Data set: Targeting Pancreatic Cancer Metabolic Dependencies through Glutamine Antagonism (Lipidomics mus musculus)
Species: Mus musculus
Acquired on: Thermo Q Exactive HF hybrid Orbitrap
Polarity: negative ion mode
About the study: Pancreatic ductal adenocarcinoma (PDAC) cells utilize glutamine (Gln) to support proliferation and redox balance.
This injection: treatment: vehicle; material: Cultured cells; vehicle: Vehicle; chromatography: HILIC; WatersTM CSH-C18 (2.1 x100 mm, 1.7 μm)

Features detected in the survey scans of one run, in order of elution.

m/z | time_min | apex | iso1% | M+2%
782.598 | 16.30 | 3.5e4 | - | -
755.653 | 16.30 | 1.9e4 | - | -
1320.314 | 16.30 | 1.4e4 | 108 | -
423.226 | 16.30 | 1.1e4 | - | -
1319.314 | 16.30 | 1.0e4 | - | -
861.682 | 16.30 | 9.8e3 | - | -
747.431 | 16.30 | 9.1e3 | - | -
1306.298 | 16.30 | 8.9e3 | 94 | -
720.652 | 16.32 | 5.7e4 | 46 | -
737.642 | 16.32 | 3.8e4 | 47 | -
696.607 | 16.32 | 3.6e4 | - | -
734.668 | 16.32 | 2.3e4 | - | -
712.647 | 16.32 | 1.6e4 | - | -
752.679 | 16.32 | 1.4e4 | - | -
1421.949 | 16.32 | 1.4e4 | 58 | -
956.734 | 16.32 | 1.2e4 | 74 | -
469.029 | 16.32 | 6.8e3 | - | -
726.663 | 16.34 | 5.5e4 | 50 | -
702.618 | 16.34 | 4.3e4 | 38 | -
1345.918 | 16.34 | 3.3e4 | 93 | 36
812.655 | 16.34 | 2.1e4 | - | -
857.558 | 16.34 | 1.7e4 | - | -
868.639 | 16.34 | 1.2e4 | - | -
786.639 | 16.36 | 5.9e4 | 53 | -
930.718 | 16.36 | 3.4e4 | 62 | -
1393.916 | 16.36 | 2.4e4 | 88 | 52
391.430 | 16.36 | 8.2e3 | - | -
732.629 | 16.36 | 8.1e3 | - | -
687.607 | 16.36 | 8.1e3 | - | -
1447.965 | 16.36 | 8.1e3 | - | -
727.623 | 16.36 | 7.5e3 | - | -
1397.950 | 16.38 | 5.9e4 | 85 | 44
703.568 | 16.38 | 2.4e4 | 66 | -
759.648 | 16.38 | 1.0e4 | - | -
627.552 | 16.38 | 7.2e3 | - | -
451.452 | 16.41 | 4.4e4 | 25 | -
665.574 | 16.41 | 2.8e4 | - | -
561.487 | 16.41 | 7.1e3 | - | -
1423.966 | 16.43 | 2.5e4 | 88 | 33
828.651 | 16.48 | 3.1e4 | - | -
735.614 | 16.48 | 3.1e4 | 64 | -
641.573 | 16.48 | 2.8e4 | - | -
669.569 | 16.48 | 2.2e4 | 39 | -
686.559 | 16.48 | 1.1e4 | - | -
659.538 | 16.48 | 1.0e4 | - | -
721.600 | 16.48 | 6.9e3 | - | -
712.575 | 16.48 | 6.7e3 | - | -
783.569 | 16.48 | 6.6e3 | - | -
709.600 | 16.50 | 4.3e4 | 49 | -
795.630 | 16.50 | 1.7e4 | - | -
1385.951 | 16.50 | 1.5e4 | 77 | -
653.574 | 16.50 | 1.2e4 | - | -
695.584 | 16.50 | 1.1e4 | - | -
643.545 | 16.50 | 1.0e4 | - | -
825.415 | 16.50 | 8.5e3 | - | -
799.680 | 16.50 | 8.4e3 | - | -
901.712 | 16.52 | 5.8e4 | 53 | -
874.692 | 16.52 | 5.5e4 | 51 | -
1395.332 | 16.52 | 1.5e4 | - | -
822.441 | 16.52 | 1.3e4 | - | -
772.661 | 16.52 | 6.7e3 | - | -
696.653 | 16.54 | 5.1e4 | - | -
720.652 | 16.54 | 4.5e4 | - | -
672.608 | 16.54 | 3.4e4 | 41 | -
693.605 | 16.54 | 2.4e4 | 55 | -
682.636 | 16.54 | 2.1e4 | - | -
758.680 | 16.54 | 1.2e4 | - | -
835.636 | 16.57 | 8.2e3 | - | -
379.253 | 16.57 | 6.8e3 | - | -
794.563 | 16.57 | 6.7e3 | - | -
743.653 | 16.59 | 1.7e4 | - | -
669.616 | 16.59 | 1.5e4 | - | -
807.628 | 16.59 | 1.3e4 | - | -
837.560 | 16.59 | 1.0e4 | - | -
477.468 | 16.59 | 7.6e3 | - | -
481.210 | 16.59 | 6.7e3 | - | -
374.992 | 16.59 | 6.7e3 | - | -
724.647 | 16.61 | 5.7e4 | 46 | -
763.578 | 16.61 | 4.3e4 | - | -
770.668 | 16.61 | 4.1e4 | - | -
678.641 | 16.61 | 3.9e4 | 57 | -
932.903 | 16.61 | 3.8e4 | - | -
381.166 | 16.61 | 3.4e4 | - | -
711.291 | 16.61 | 3.2e4 | - | -
773.664 | 16.61 | 2.4e4 | 45 | -
1347.933 | 16.61 | 2.0e4 | 78 | -
366.994 | 16.61 | 1.9e4 | - | -
766.658 | 16.61 | 1.6e4 | - | -
746.644 | 16.61 | 1.5e4 | - | -
748.604 | 16.61 | 1.5e4 | - | -
561.304 | 16.61 | 1.3e4 | - | -
374.328 | 16.61 | 1.3e4 | - | -
762.622 | 16.61 | 1.3e4 | - | -
389.273 | 16.61 | 1.3e4 | - | -
770.689 | 16.61 | 1.3e4 | - | -
523.001 | 16.61 | 1.2e4 | - | -
687.579 | 16.61 | 1.2e4 | - | -
361.970 | 16.61 | 9.4e3 | - | -
414.147 | 16.61 | 8.0e3 | - | -
443.973 | 16.61 | 7.7e3 | - | -
401.143 | 16.61 | 7.5e3 | - | -
769.479 | 16.61 | 6.8e3 | - | -
420.965 | 16.61 | 6.5e3 | - | -
1421.947 | 16.64 | 5.6e4 | 91 | 42
393.294 | 16.64 | 3.4e4 | - | -
782.571 | 16.64 | 1.9e4 | - | -
916.738 | 16.64 | 1.9e4 | 55 | -
448.997 | 16.64 | 1.6e4 | - | -
733.585 | 16.64 | 1.3e4 | 40 | -
391.153 | 16.64 | 9.6e3 | - | -
910.685 | 16.64 | 8.0e3 | - | -
809.583 | 16.64 | 8.0e3 | - | -
989.656 | 16.64 | 7.3e3 | - | -
597.262 | 16.64 | 7.1e3 | - | -
447.219 | 16.64 | 6.6e3 | - | -
476.152 | 16.64 | 6.4e3 | - | -
1447.963 | 16.66 | 2.2e4 | 115 | 64
755.546 | 16.68 | 1.7e4 | 53 | -
830.539 | 16.68 | 8.0e3 | - | -
1451.997 | 16.71 | 2.7e4 | 109 | 38
465.468 | 16.71 | 1.4e4 | 35 | -
739.659 | 16.74 | 3.9e4 | - | -
1413.982 | 16.76 | 3.2e4 | 85 | 49
783.684 | 16.76 | 1.2e4 | - | -
1387.965 | 16.76 | 1.2e4 | - | -
780.710 | 16.76 | 8.8e3 | - | -
650.646 | 16.78 | 4.3e4 | - | -
605.447 | 16.78 | 4.1e4 | - | -
734.680 | 16.78 | 4.0e4 | - | -
754.551 | 16.78 | 2.2e4 | - | -
936.702 | 16.78 | 1.9e4 | - | -
754.694 | 16.78 | 1.7e4 | 55 | -
726.663 | 16.78 | 1.3e4 | - | -
740.679 | 16.78 | 1.3e4 | - | -
757.669 | 16.80 | 2.3e4 | 59 | -
750.575 | 16.80 | 1.3e4 | - | -
730.649 | 16.80 | 1.1e4 | - | -
712.640 | 16.80 | 8.9e3 | - | -
722.668 | 16.83 | 6.6e4 | 53 | -
698.623 | 16.83 | 4.2e4 | - | -
787.680 | 16.83 | 1.0e4 | 60 | -
747.601 | 16.87 | 1.7e4 | - | -
595.418 | 16.87 | 1.2e4 | - | -
352.978 | 16.87 | 7.9e3 | - | -
1449.979 | 16.89 | 4.0e4 | 103 | 59
1375.966 | 16.89 | 3.1e4 | 65 | -
894.655 | 16.89 | 3.1e4 | - | -
559.441 | 16.89 | 3.0e4 | 49 | -
1423.964 | 16.89 | 2.6e4 | 85 | -
763.646 | 16.89 | 1.7e4 | 56 | -
718.575 | 16.89 | 1.3e4 | - | -
751.578 | 16.89 | 7.4e3 | - | -
753.549 | 16.91 | 4.0e4 | - | -
797.593 | 16.91 | 2.8e4 | - | -
764.580 | 16.91 | 2.0e4 | - | -
926.624 | 16.91 | 1.9e4 | - | -
606.449 | 16.91 | 1.7e4 | - | -
929.599 | 16.91 | 1.2e4 | 67 | -
395.266 | 16.91 | 6.9e3 | - | -
1454.013 | 16.94 | 4.5e4 | 84 | 40
721.636 | 16.94 | 1.5e4 | 57 | -
737.631 | 16.94 | 1.3e4 | - | -
850.472 | 16.94 | 1.3e4 | - | -
479.484 | 16.97 | 3.7e4 | 36 | -
695.621 | 16.97 | 2.9e4 | 46 | -
863.693 | 16.97 | 2.0e4 | - | -
724.684 | 16.99 | 2.0e4 | - | -
727.658 | 16.99 | 1.8e4 | 63 | -
675.631 | 17.01 | 1.8e4 | 52 | -
801.695 | 17.01 | 1.6e4 | 53 | -
768.710 | 17.01 | 9.7e3 | - | -
798.721 | 17.01 | 8.9e3 | - | -
944.626 | 17.01 | 6.8e3 | - | -
779.596 | 17.03 | 2.1e4 | - | -
1442.014 | 17.03 | 1.6e4 | 96 | -
771.684 | 17.03 | 1.5e4 | - | -
774.676 | 17.03 | 1.2e4 | 61 | -
1415.997 | 17.03 | 1.2e4 | - | -
869.634 | 17.03 | 7.7e3 | - | -
722.668 | 17.05 | 4.7e4 | 48 | -
853.610 | 17.05 | 8.3e3 | - | -
883.584 | 17.08 | 6.6e3 | - | -
555.214 | 17.10 | 6.5e3 | - | -
466.303 | 17.12 | 8.2e3 | - | -
1430.014 | 17.14 | 4.8e4 | 91 | -
1456.030 | 17.14 | 4.5e4 | 92 | 41
717.572 | 17.14 | 2.4e4 | - | -
1478.010 | 17.14 | 1.3e4 | - | -
1403.998 | 17.17 | 2.1e4 | 90 | -
927.626 | 17.17 | 1.4e4 | - | -
780.593 | 17.17 | 7.2e3 | - | -
658.401 | 17.17 | 7.1e3 | - | -
523.257 | 17.17 | 6.7e3 | - | -
741.674 | 17.20 | 4.2e4 | - | -
738.700 | 17.20 | 3.6e4 | - | -
785.700 | 17.20 | 3.2e4 | 56 | -
724.684 | 17.20 | 1.2e4 | - | -
811.716 | 17.20 | 1.1e4 | - | -
824.618 | 17.22 | 3.2e4 | - | -
782.726 | 17.22 | 2.2e4 | 49 | -
971.645 | 17.22 | 1.6e4 | 65 | -
852.608 | 17.22 | 1.4e4 | - | -
758.681 | 17.22 | 1.3e4 | 61 | -
798.596 | 17.24 | 1.7e4 | 27 | -
493.499 | 17.24 | 1.3e4 | - | -
866.601 | 17.24 | 7.8e3 | - | -
815.711 | 17.24 | 6.6e3 | - | -
374.880 | 17.26 | 6.7e3 | - | -
791.678 | 17.28 | 2.6e4 | 55 | -
843.652 | 17.33 | 1.8e4 | - | -
937.704 | 17.33 | 1.5e4 | 52 | -
825.617 | 17.33 | 1.1e4 | - | -
862.688 | 17.35 | 2.5e4 | 43 | -
765.663 | 17.35 | 1.3e4 | - | -
723.652 | 17.35 | 1.3e4 | - | -
739.647 | 17.35 | 8.9e3 | - | -
879.607 | 17.40 | 2.1e4 | 72 | -
729.627 | 17.40 | 1.7e4 | - | -
799.717 | 17.40 | 1.4e4 | 63 | -
796.742 | 17.40 | 1.4e4 | - | -
752.715 | 17.40 | 1.1e4 | - | -
755.690 | 17.40 | 1.0e4 | - | -
772.697 | 17.40 | 7.6e3 | - | -
921.715 | 17.40 | 6.7e3 | - | -
908.649 | 17.43 | 1.7e4 | - | -
764.715 | 17.43 | 1.4e4 | 51 | -
796.599 | 17.45 | 3.5e4 | - | -
507.515 | 17.45 | 2.4e4 | 39 | -
767.690 | 17.45 | 1.0e4 | - | -
482.333 | 17.45 | 8.9e3 | - | -
855.563 | 17.45 | 7.9e3 | - | -
836.619 | 17.45 | 6.9e3 | - | -
457.988 | 17.45 | 6.4e3 | - | -
882.582 | 17.47 | 9.1e3 | - | -
1015.860 | 17.47 | 6.6e3 | - | -
878.667 | 17.49 | 1.8e4 | - | -
761.618 | 17.49 | 9.7e3 | - | -
791.609 | 17.51 | 8.7e3 | - | -
970.674 | 17.54 | 1.4e4 | - | -
787.506 | 17.54 | 8.7e3 | - | -
823.642 | 17.54 | 6.6e3 | - | -
460.331 | 17.54 | 6.6e3 | - | -
810.757 | 17.57 | 3.2e4 | 61 | -
767.734 | 17.57 | 1.9e4 | - | -
852.634 | 17.57 | 1.4e4 | - | -
786.713 | 17.57 | 1.1e4 | - | -
881.610 | 17.57 | 8.4e3 | - | -
813.732 | 17.59 | 2.7e4 | 62 | -
769.705 | 17.59 | 2.4e4 | 44 | -
766.730 | 17.59 | 2.3e4 | - | -
739.444 | 17.59 | 1.1e4 | 55 | -
648.372 | 17.59 | 9.8e3 | - | -
795.596 | 17.61 | 6.6e4 | - | -
473.177 | 17.61 | 1.0e4 | - | -
493.356 | 17.61 | 9.5e3 | - | -
879.667 | 17.61 | 8.3e3 | - | -
505.147 | 17.61 | 8.0e3 | - | -
759.619 | 17.63 | 5.8e4 | 57 | -
968.671 | 17.63 | 4.5e4 | 69 | -
851.632 | 17.63 | 2.6e4 | - | -
822.642 | 17.63 | 2.3e4 | - | -
909.652 | 17.63 | 1.2e4 | - | -
954.654 | 17.63 | 9.9e3 | - | -
730.630 | 17.63 | 9.1e3 | - | -
589.516 | 17.63 | 8.7e3 | - | -
465.170 | 17.63 | 8.1e3 | - | -
1119.871 | 17.63 | 6.5e3 | - | -
702.598 | 17.65 | 1.4e4 | - | -
835.617 | 17.65 | 9.9e3 | - | -
488.396 | 17.65 | 8.7e3 | - | -
391.425 | 17.67 | 1.4e4 | - | -
382.170 | 17.67 | 7.6e3 | - | -
659.548 | 17.69 | 1.1e4 | - | -
521.531 | 17.69 | 1.0e4 | - | -
394.263 | 17.73 | 3.1e4 | - | -
363.258 | 17.73 | 9.6e3 | - | -
745.459 | 17.73 | 8.4e3 | - | -
630.558 | 17.73 | 8.1e3 | - | -
431.193 | 17.73 | 7.0e3 | - | -
905.831 | 17.75 | 2.3e4 | 80 | -
701.595 | 17.75 | 1.9e4 | - | -
533.407 | 17.75 | 1.7e4 | - | -
863.692 | 17.75 | 9.9e3 | - | -
456.370 | 17.75 | 7.1e3 | - | -
790.614 | 17.77 | 1.4e4 | - | -
420.243 | 17.77 | 1.3e4 | - | -
534.285 | 17.77 | 7.1e3 | - | -
792.746 | 17.80 | 1.7e4 | - | -
629.555 | 17.80 | 1.5e4 | - | -
391.430 | 17.80 | 1.4e4 | - | -
621.584 | 17.80 | 7.9e3 | - | -
609.583 | 17.80 | 7.4e3 | - | -
607.568 | 17.82 | 7.9e3 | - | -
849.674 | 17.82 | 7.7e3 | - | -
463.347 | 17.84 | 1.6e4 | - | -
535.546 | 17.87 | 1.7e4 | 36 | -
787.651 | 17.87 | 1.0e4 | - | -
448.274 | 17.87 | 8.0e3 | - | -
794.762 | 17.89 | 3.5e4 | 73 | -
477.198 | 17.89 | 9.0e3 | - | -
395.266 | 17.89 | 8.8e3 | - | -
797.737 | 17.91 | 1.9e4 | - | -
841.763 | 17.91 | 1.3e4 | - | -
511.150 | 17.91 | 7.8e3 | - | -
847.672 | 17.94 | 3.4e4 | 66 | -
392.178 | 17.94 | 1.0e4 | - | -
539.338 | 17.94 | 9.4e3 | - | -
523.257 | 17.94 | 6.6e3 | - | -
661.688 | 17.94 | 6.5e3 | - | -
419.239 | 17.96 | 4.4e4 | - | -
657.587 | 17.96 | 1.2e4 | - | -
834.660 | 17.96 | 8.9e3 | - | -
623.599 | 17.96 | 8.5e3 | - | -
789.612 | 17.98 | 2.1e4 | - | -
360.188 | 17.98 | 1.7e4 | - | -
673.419 | 17.98 | 1.2e4 | - | -
697.440 | 17.98 | 8.8e3 | - | -
923.793 | 18.00 | 1.0e4 | - | -
511.473 | 18.00 | 6.8e3 | - | -
833.659 | 18.02 | 1.9e4 | - | -
696.317 | 18.02 | 1.2e4 | - | -
635.599 | 18.02 | 1.1e4 | - | -
905.696 | 18.02 | 9.0e3 | - | -
921.654 | 18.02 | 7.3e3 | - | -
808.778 | 18.05 | 2.0e4 | - | -
365.234 | 18.05 | 1.8e4 | 24 | -
515.258 | 18.05 | 1.4e4 | - | -
447.351 | 18.05 | 1.1e4 | - | -
647.599 | 18.05 | 1.0e4 | - | -
649.615 | 18.05 | 9.6e3 | - | -
918.742 | 18.08 | 1.4e4 | - | -
953.649 | 18.08 | 1.1e4 | - | -
549.562 | 18.08 | 8.5e3 | - | -
384.141 | 18.08 | 8.0e3 | - | -
461.367 | 18.08 | 7.2e3 | - | -
996.698 | 18.08 | 6.8e3 | - | -
395.195 | 18.11 | 1.5e4 | - | -
383.175 | 18.11 | 1.0e4 | - | -
476.152 | 18.11 | 9.5e3 | - | -
373.278 | 18.11 | 9.3e3 | - | -
613.397 | 18.11 | 7.0e3 | - | -
488.317 | 18.11 | 6.8e3 | - | -
537.365 | 18.11 | 6.5e3 | - | -
379.278 | 18.11 | 6.5e3 | - | -
718.575 | 18.11 | 6.4e3 | - | -
595.543 | 18.13 | 2.6e4 | - | -
877.665 | 18.13 | 2.5e4 | - | -
398.112 | 18.13 | 6.8e3 | - | -
633.584 | 18.13 | 6.6e3 | - | -
940.784 | 18.15 | 6.6e4 | 61 | 32
913.765 | 18.15 | 4.7e4 | - | -
418.326 | 18.15 | 1.3e4 | - | -
370.170 | 18.15 | 1.3e4 | - | -
915.765 | 18.15 | 1.2e4 | - | -
570.348 | 18.15 | 9.8e3 | - | -
965.805 | 18.15 | 9.8e3 | - | -
637.615 | 18.15 | 8.1e3 | - | -
863.649 | 18.15 | 6.8e3 | - | -
393.294 | 18.17 | 4.5e4 | - | -
952.649 | 18.17 | 2.0e4 | - | -
579.412 | 18.17 | 9.1e3 | - | -
508.148 | 18.17 | 8.6e3 | - | -
876.707 | 18.17 | 8.6e3 | - | -
401.143 | 18.17 | 7.6e3 | - | -
404.310 | 18.17 | 6.9e3 | - | -
627.521 | 18.17 | 6.7e3 | - | -
822.794 | 18.19 | 3.2e4 | - | -
614.392 | 18.19 | 1.1e4 | - | -
1077.824 | 18.19 | 6.5e3 | - | -
588.512 | 18.21 | 3.5e4 | - | -
861.688 | 18.21 | 2.6e4 | - | -
391.149 | 18.21 | 1.7e4 | - | -
661.615 | 18.21 | 8.0e3 | - | -
1057.877 | 18.21 | 7.2e3 | - | -
970.883 | 18.24 | 9.0e3 | 59 | -
563.578 | 18.24 | 8.8e3 | - | -
677.646 | 18.24 | 8.1e3 | - | -
801.666 | 18.24 | 7.6e3 | - | -
663.631 | 18.26 | 1.1e4 | - | -
944.867 | 18.28 | 1.4e4 | - | -
1118.867 | 18.28 | 9.4e3 | - | -
368.362 | 18.28 | 6.8e3 | - | -
577.594 | 18.28 | 6.7e3 | - | -
421.299 | 18.30 | 9.2e3 | - | -
921.714 | 18.30 | 7.9e3 | - | -
505.172 | 18.30 | 6.8e3 | - | -
951.647 | 18.32 | 2.7e4 | - | -
994.696 | 18.32 | 2.1e4 | 57 | -
446.358 | 18.32 | 1.5e4 | - | -
596.546 | 18.32 | 1.1e4 | - | -
651.631 | 18.32 | 8.9e3 | - | -
1206.945 | 18.32 | 7.2e3 | - | -
505.230 | 18.32 | 6.6e3 | - | -
484.214 | 18.32 | 6.5e3 | - | -
505.578 | 18.32 | 6.4e3 | - | -
831.659 | 18.34 | 6.3e4 | 64 | -
391.174 | 18.34 | 4.5e4 | - | -
894.682 | 18.34 | 3.6e4 | - | -
946.773 | 18.34 | 2.3e4 | - | -
391.426 | 18.34 | 1.8e4 | - | -
